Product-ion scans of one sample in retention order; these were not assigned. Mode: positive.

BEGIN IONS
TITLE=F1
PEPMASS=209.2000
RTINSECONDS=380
139.145 15
148.992 77
153.125 4
166.176 3
167.006 49
181.142 3
182.220 23
191.013 100
END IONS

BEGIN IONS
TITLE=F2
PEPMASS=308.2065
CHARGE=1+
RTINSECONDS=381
73.064 3
102.050 18
129.043 50
143.126 3
144.171 5
159.139 2
171.105 70
176.086 100
205.117 2
218.103 70
290.161 8
291.131 2
END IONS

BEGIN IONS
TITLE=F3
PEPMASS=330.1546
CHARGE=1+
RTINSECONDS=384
130.131 2
145.136 10
186.014 67
186.877 4
196.104 5
207.178 7
215.128 3
227.148 4
237.199 4
255.197 3
258.075 15
258.948 2
267.254 2
268.271 100
269.256 44
270.166 35
272.260 6
273.041 3
311.260 30
312.289 22
313.174 8
END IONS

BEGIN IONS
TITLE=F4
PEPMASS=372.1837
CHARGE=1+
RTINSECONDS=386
129.075 5
134.028 3
159.035 11
186.049 40
187.137 10
255.266 3
260.285 6
263.291 4
268.191 5
280.988 3
283.344 4
295.134 3
298.896 4
311.345 4
312.070 10
313.347 10
314.108 7
315.182 5
316.285 4
329.167 5
336.098 4
337.216 6
343.951 6
353.316 18
354.298 32
355.141 18
356.118 100
357.051 3
END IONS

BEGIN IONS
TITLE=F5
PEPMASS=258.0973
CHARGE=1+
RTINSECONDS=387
96.098 8
109.894 7
115.151 7
124.166 6
138.147 26
143.162 10
150.045 3
153.105 15
155.093 13
160.154 18
175.111 17
177.956 3
184.026 9
186.209 8
196.086 5
198.219 13
198.993 3
201.215 46
223.100 14
227.244 7
240.216 100
241.286 66
END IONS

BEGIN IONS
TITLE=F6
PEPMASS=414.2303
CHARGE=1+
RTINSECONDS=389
106.071 2
129.055 3
185.159 3
270.271 5
271.230 4
300.149 2
301.204 8
313.237 5
328.725 3
341.200 3
342.208 2
346.245 7
352.261 2
354.184 2
357.035 100
367.294 2
370.169 3
372.362 7
373.158 3
377.343 3
378.149 3
382.333 3
392.245 2
395.406 11
396.317 15
397.237 40
405.855 22
END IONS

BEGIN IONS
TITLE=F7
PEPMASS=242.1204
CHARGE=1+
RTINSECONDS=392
110.064 4
123.111 6
127.997 16
129.125 4
135.164 3
140.180 6
151.195 3
154.153 7
170.123 21
171.901 6
177.819 18
182.124 80
183.147 59
184.165 32
186.032 5
195.957 11
199.228 11
200.177 63
200.985 14
207.083 16
213.211 5
224.138 100
225.118 64
END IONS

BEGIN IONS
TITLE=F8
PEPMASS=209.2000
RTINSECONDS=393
148.983 100
153.085 5
167.021 62
168.860 2
182.209 19
191.065 96
END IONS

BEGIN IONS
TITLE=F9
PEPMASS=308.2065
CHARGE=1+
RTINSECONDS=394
73.073 3
102.074 12
129.038 48
143.127 2
159.190 3
171.073 66
176.084 100
218.073 73
290.154 7
END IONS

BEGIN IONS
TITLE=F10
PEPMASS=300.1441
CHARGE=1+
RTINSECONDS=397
96.103 4
163.127 5
168.118 3
171.031 3
175.092 3
183.045 6
194.220 8
200.109 10
210.081 17
231.139 10
239.071 10
240.225 25
242.243 8
244.034 3
254.261 12
257.242 11
262.121 9
264.192 4
265.082 2
271.979 15
281.133 21
283.254 100
END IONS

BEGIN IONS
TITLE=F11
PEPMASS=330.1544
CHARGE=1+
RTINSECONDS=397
73.041 4
130.132 5
134.912 3
145.186 25
153.178 4
185.128 5
186.010 100
187.225 54
188.203 6
207.106 9
227.238 5
229.284 4
252.152 3
254.157 5
255.153 10
258.156 18
262.222 4
268.194 38
270.258 73
271.210 4
272.325 13
274.075 5
294.181 4
295.357 7
299.775 4
311.271 26
312.288 19
313.752 5
END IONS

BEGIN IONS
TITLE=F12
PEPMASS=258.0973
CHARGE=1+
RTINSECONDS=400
72.033 34
82.094 9
93.131 8
95.095 8
98.034 14
103.048 18
106.123 8
109.086 18
111.043 7
141.169 12
160.098 11
161.104 9
164.075 8
171.213 27
177.097 7
183.205 8
186.028 12
190.239 15
191.158 8
198.058 67
201.178 20
208.160 11
216.928 21
223.144 30
230.198 7
239.045 12
240.120 100
241.121 100
END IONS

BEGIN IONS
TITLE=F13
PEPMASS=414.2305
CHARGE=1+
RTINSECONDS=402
111.135 7
129.124 4
130.150 4
157.051 5
185.144 9
228.127 4
229.046 5
282.140 13
284.095 5
301.062 13
313.323 4
314.274 6
335.366 4
346.099 5
354.418 4
355.267 9
356.290 11
357.153 100
371.177 7
372.179 4
373.177 5
378.065 5
384.412 7
391.781 4
395.321 29
396.311 36
397.301 90
405.858 22
END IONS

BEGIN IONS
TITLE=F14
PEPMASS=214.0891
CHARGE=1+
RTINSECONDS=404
59.978 3
72.012 3
80.065 11
99.068 12
112.002 5
141.082 19
152.101 17
155.147 22
157.118 5
158.047 47
171.200 23
172.118 16
173.110 21
177.215 9
179.215 27
195.128 17
196.194 100
197.133 40
211.126 6
END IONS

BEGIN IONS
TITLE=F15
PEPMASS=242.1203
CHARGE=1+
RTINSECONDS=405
83.099 4
106.029 3
109.143 9
114.103 2
135.181 5
157.114 7
160.176 5
165.146 9
166.021 2
170.047 3
179.105 4
179.859 7
181.130 5
182.088 100
183.126 37
188.217 3
199.043 6
200.138 33
203.865 5
206.170 11
223.196 6
224.204 40
225.097 26
END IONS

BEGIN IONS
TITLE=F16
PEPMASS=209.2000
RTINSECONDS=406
121.109 2
139.164 14
148.988 81
153.156 3
166.088 2
167.132 42
191.075 100
END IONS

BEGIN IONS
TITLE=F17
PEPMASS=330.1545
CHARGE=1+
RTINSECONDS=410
73.066 9
130.091 5
135.164 3
145.161 23
148.126 4
173.223 4
185.073 3
186.107 100
200.030 7
207.182 9
212.898 6
229.242 4
235.121 4
238.180 6
254.295 6
255.120 7
256.199 6
258.177 7
262.194 3
268.195 42
269.294 7
270.280 66
272.308 5
273.168 5
294.242 3
311.246 21
312.184 26
313.186 13
END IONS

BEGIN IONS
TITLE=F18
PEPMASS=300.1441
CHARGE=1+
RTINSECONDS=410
95.091 6
97.077 4
105.986 25
112.085 23
154.067 4
168.001 21
182.004 11
190.114 4
194.235 5
200.082 20
237.270 19
241.086 14
245.180 20
254.217 11
258.227 6
263.278 3
265.110 24
269.261 12
271.065 14
282.263 76
283.252 100
END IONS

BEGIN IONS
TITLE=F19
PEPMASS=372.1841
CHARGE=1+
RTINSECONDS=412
159.185 10
186.108 70
187.183 24
227.865 8
244.258 12
257.054 8
259.957 22
268.270 42
269.278 48
283.302 36
289.178 9
300.084 23
301.085 9
310.077 12
311.176 15
312.213 28
313.341 23
316.118 8
326.196 11
329.319 12
330.324 10
336.082 15
337.339 8
353.292 76
354.252 100
355.207 87
356.216 12
364.141 11
END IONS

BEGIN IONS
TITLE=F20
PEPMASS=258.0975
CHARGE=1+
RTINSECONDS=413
83.091 5
101.068 3
114.153 3
124.022 13
152.173 15
165.067 9
183.154 56
186.171 19
190.169 16
196.066 6
197.088 6
198.205 14
200.086 22
201.134 10
207.179 16
212.092 14
213.267 6
214.240 3
215.249 5
216.035 2
216.848 6
226.100 12
228.127 17
230.099 4
239.164 20
240.145 99
241.174 100
END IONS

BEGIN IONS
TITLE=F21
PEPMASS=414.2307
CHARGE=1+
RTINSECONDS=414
228.966 8
249.082 6
255.313 8
256.135 5
269.212 5
282.326 9
283.154 5
301.221 23
313.255 13
314.115 4
325.203 5
329.220 9
339.812 5
346.159 6
353.295 4
354.341 6
356.322 16
357.141 100
368.275 5
371.270 5
378.056 6
383.474 5
395.227 28
396.215 44
397.189 90
397.830 4
405.833 21
END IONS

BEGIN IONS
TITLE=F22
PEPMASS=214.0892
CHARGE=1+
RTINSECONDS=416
57.914 5
72.026 4
84.113 6
95.081 8
116.124 8
118.986 18
120.908 19
153.154 12
155.177 11
156.051 20
158.088 16
168.020 20
173.174 9
184.227 11
195.132 15
196.183 58
197.135 100
END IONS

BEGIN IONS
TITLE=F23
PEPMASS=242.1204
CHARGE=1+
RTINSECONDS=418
60.052 5
100.114 38
127.029 7
142.137 10
145.142 9
148.181 18
152.143 4
156.113 66
168.050 23
182.035 100
182.977 54
186.111 9
197.180 4
199.148 18
200.143 54
206.163 54
207.068 7
210.103 22
213.872 5
224.043 73
225.176 80
END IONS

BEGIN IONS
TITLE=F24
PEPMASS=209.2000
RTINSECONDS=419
139.178 23
149.009 100
151.114 2
163.198 3
167.016 50
182.228 20
191.112 90
END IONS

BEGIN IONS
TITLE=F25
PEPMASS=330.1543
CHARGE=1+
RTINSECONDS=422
73.071 2
130.156 2
137.112 1
145.119 8
153.193 1
171.206 1
183.170 1
186.072 29
187.172 3
207.131 8
214.101 1
233.214 1
237.246 2
251.941 1
255.307 2
256.263 1
258.044 10
268.228 7
269.328 6
270.234 20
272.269 6
279.273 2
294.111 2
301.805 1
311.318 11
312.276 6
313.317 4
330.154 100
END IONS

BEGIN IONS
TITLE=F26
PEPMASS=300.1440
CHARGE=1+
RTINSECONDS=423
68.962 7
82.996 4
112.142 3
118.982 2
155.022 6
168.113 3
180.164 2
206.126 4
227.830 3
237.298 6
240.157 8
242.267 38
252.088 3
253.001 8
254.103 16
255.140 22
264.024 5
268.165 15
272.056 3
282.113 43
283.236 100
END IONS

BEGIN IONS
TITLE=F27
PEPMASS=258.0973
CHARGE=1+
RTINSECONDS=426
81.075 3
109.121 7
125.093 4
131.922 13
135.121 5
140.958 9
159.044 3
168.008 2
170.215 9
180.073 4
183.197 8
186.056 9
190.184 4
196.111 8
198.021 15
199.038 8
209.263 5
210.029 3
212.189 8
215.995 2
217.052 6
222.077 16
223.187 9
230.151 15
240.090 100
241.103 33
END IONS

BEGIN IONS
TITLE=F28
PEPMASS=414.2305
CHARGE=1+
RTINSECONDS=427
185.239 4
269.266 4
278.110 4
282.098 9
283.142 5
301.206 21
313.216 5
314.048 4
346.173 8
353.282 4
354.293 4
355.195 6
356.271 8
357.144 69
368.147 4
370.375 5
371.141 7
373.076 4
395.307 25
396.300 32
397.293 100
405.872 4
END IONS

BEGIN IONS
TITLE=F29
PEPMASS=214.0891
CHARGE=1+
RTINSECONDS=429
55.914 6
109.041 7
115.121 13
132.098 9
142.087 8
154.918 6
157.101 3
158.045 27
171.075 6
172.183 32
173.109 4
182.065 10
196.192 100
197.223 47
END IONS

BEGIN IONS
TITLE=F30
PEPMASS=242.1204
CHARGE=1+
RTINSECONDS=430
108.087 10
125.163 4
136.088 6
156.107 31
165.199 16
168.170 3
172.129 18
173.977 5
182.021 100
183.077 19
184.167 21
196.237 8
197.155 5
200.218 45
206.200 17
214.161 16
224.208 66
225.140 61
END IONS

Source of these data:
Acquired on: LTQ Velos ETD
Method: lipidomics LC-MS/MS positive mode
Run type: blank
Dataset: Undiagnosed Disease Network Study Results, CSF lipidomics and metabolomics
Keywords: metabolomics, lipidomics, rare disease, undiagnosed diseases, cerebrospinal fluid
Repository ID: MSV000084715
